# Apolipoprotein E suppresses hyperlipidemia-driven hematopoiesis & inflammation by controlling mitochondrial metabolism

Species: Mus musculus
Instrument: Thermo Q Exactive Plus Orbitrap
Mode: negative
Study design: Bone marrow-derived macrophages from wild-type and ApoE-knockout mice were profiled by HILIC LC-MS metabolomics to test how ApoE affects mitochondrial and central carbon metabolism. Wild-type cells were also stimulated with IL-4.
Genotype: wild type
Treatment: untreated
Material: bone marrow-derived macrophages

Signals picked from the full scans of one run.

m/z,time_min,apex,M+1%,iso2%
135.2213,4.98,9.4e4,-,-
209.1185,4.98,9.0e4,-,-
119.0392,4.98,7.9e4,-,-
141.0225,4.98,7.6e4,-,-
274.0935,4.98,6.8e4,-,-
318.1203,4.98,6.3e4,-,-
305.1724,4.98,6.1e4,-,-
269.2490,4.98,5.3e4,-,-
304.0266,5.01,1.1e6,8,35
168.0669,5.01,4.1e5,-,-
197.0822,5.01,3.2e5,-,-
302.0556,5.01,2.9e5,-,-
268.0496,5.01,2.4e5,-,-
138.8903,5.01,2.2e5,-,-
269.1355,5.01,1.7e5,-,-
134.8896,5.01,1.7e5,-,-
134.8907,5.01,1.7e5,-,-
251.0525,5.01,1.6e5,-,-
202.1532,5.01,1.5e5,-,-
136.8633,5.01,1.2e5,-,-
167.8371,5.01,1.0e5,-,-
153.0924,5.01,8.6e4,-,-
190.8596,5.01,8.0e4,-,-
236.9532,5.01,7.7e4,-,-
155.8659,5.01,7.0e4,-,-
144.1113,5.01,6.0e4,-,-
120.0168,5.01,5.9e4,-,-
154.0148,5.01,5.8e4,-,-
134.9374,5.01,5.8e4,-,-
169.8343,5.04,1.5e5,-,-
134.9001,5.04,1.3e5,-,-
218.8767,5.04,7.5e4,-,-
200.0026,5.04,5.3e4,-,-
125.9004,5.07,1.8e5,-,-
119.9471,5.10,3.7e5,-,-
135.9211,5.10,2.2e5,-,-
135.2198,5.10,8.5e4,-,-
132.0668,5.10,6.4e4,-,-
121.9442,5.12,1.2e5,-,-
133.9920,5.12,9.0e4,-,-
137.9183,5.12,7.9e4,-,-
216.1325,5.12,5.8e4,-,-
283.1553,5.12,5.4e4,-,-
116.0072,5.15,1.3e5,-,-
174.0856,5.15,9.1e4,-,-
200.0933,5.15,9.1e4,-,-
413.1413,5.15,7.8e4,-,-
347.1719,5.15,7.1e4,-,-
211.7863,5.15,6.7e4,-,-
71.0140,5.18,5.2e5,-,-
179.0717,5.18,4.9e5,13,-
285.0772,5.18,2.0e5,-,-
127.1130,5.18,1.6e5,-,-
213.7843,5.18,1.3e5,52,-
173.1105,5.18,1.2e5,-,-
259.7316,5.18,1.0e5,-,-
241.0509,5.18,9.8e4,-,-
257.7338,5.18,9.5e4,-,-
304.0523,5.18,9.4e4,-,-
379.1802,5.18,8.1e4,-,-
287.2231,5.18,7.9e4,-,-
255.0644,5.18,7.7e4,-,-
209.0951,5.18,7.4e4,-,-
215.7817,5.18,6.3e4,-,-
195.1028,5.18,6.1e4,-,-
149.9947,5.21,1.8e5,-,-
171.1096,5.21,8.2e4,-,-
235.0977,5.21,7.3e4,-,-
242.1765,5.24,5.3e5,14,-
179.8447,5.24,1.6e5,-,-
135.0202,5.24,1.2e5,-,-
205.1600,5.24,9.0e4,-,-
158.9119,5.24,7.8e4,-,-
181.8687,5.24,7.6e4,-,-
173.1249,5.24,7.4e4,-,-
205.0508,5.24,6.4e4,-,-
335.0878,5.24,6.3e4,-,-
165.8947,5.26,2.5e5,-,-
290.0633,5.29,6.0e4,-,-
192.0492,5.32,6.7e5,-,-
181.8426,5.32,1.8e5,-,-
241.0835,5.32,1.5e5,-,-
292.1487,5.32,1.3e5,-,-
377.1646,5.32,1.2e5,-,-
171.0968,5.32,1.1e5,-,-
289.1017,5.32,1.1e5,-,-
170.6400,5.32,7.1e4,-,-
315.1454,5.32,6.2e4,-,-
116.9287,5.35,9.4e5,-,-
111.0201,5.35,8.8e5,-,-
266.1611,5.35,7.5e5,11,-
321.0098,5.35,3.6e5,-,-
323.0076,5.35,3.4e5,-,-
193.0508,5.35,3.3e5,-,-
257.1762,5.35,2.5e5,-,-
224.7631,5.35,2.3e5,-,-
91.0304,5.35,2.0e5,-,-
286.0663,5.35,1.6e5,-,-
418.0424,5.35,1.6e5,-,-
301.1045,5.35,1.4e5,-,-
